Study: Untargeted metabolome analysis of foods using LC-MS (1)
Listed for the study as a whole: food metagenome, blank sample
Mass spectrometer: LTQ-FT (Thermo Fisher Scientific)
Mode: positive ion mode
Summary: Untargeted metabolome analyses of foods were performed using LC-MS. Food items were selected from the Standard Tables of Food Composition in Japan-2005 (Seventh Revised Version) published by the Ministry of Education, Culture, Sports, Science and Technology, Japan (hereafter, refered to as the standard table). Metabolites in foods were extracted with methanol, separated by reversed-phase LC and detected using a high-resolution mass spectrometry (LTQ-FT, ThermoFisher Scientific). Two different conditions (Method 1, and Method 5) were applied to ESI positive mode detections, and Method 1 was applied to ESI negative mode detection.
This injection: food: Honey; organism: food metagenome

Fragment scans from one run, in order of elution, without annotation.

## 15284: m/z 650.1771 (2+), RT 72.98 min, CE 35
524.252 (I=999)

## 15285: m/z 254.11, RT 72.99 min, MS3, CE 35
151.926 (I=999); 150.990 (I=874); 168.900 (I=663); 208.732 (I=358); 238.642 (I=358)
239.270 (I=358); 104.203 (I=205); 130.112 (I=188); 168.023 (I=96); 115.049 (I=90)

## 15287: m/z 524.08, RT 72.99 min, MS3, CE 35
398.184 (I=999)

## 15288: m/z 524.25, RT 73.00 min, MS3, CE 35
398.316 (I=999); 406.874 (I=22)

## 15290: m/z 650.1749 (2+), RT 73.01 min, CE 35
524.126 (I=999); 398.078 (I=26)

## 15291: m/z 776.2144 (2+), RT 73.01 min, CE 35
1367.071 (I=999); 566.079 (I=347); 522.079 (I=310); 576.578 (I=282); 266.967 (I=241)
757.462 (I=186)

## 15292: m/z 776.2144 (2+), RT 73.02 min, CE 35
655.698 (I=999); 494.210 (I=700); 328.624 (I=581); 732.179 (I=517)

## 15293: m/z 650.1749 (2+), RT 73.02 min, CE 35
524.106 (I=999); 524.769 (I=160); 398.014 (I=27)

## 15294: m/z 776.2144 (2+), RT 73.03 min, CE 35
759.263 (I=999); 759.988 (I=382); 741.369 (I=333); 524.734 (I=208); 507.066 (I=208)
327.640 (I=107)

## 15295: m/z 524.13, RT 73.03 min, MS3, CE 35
398.218 (I=999)

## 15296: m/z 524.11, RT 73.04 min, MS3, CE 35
398.254 (I=999)

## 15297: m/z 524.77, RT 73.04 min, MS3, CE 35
398.338 (I=999); 418.252 (I=22)
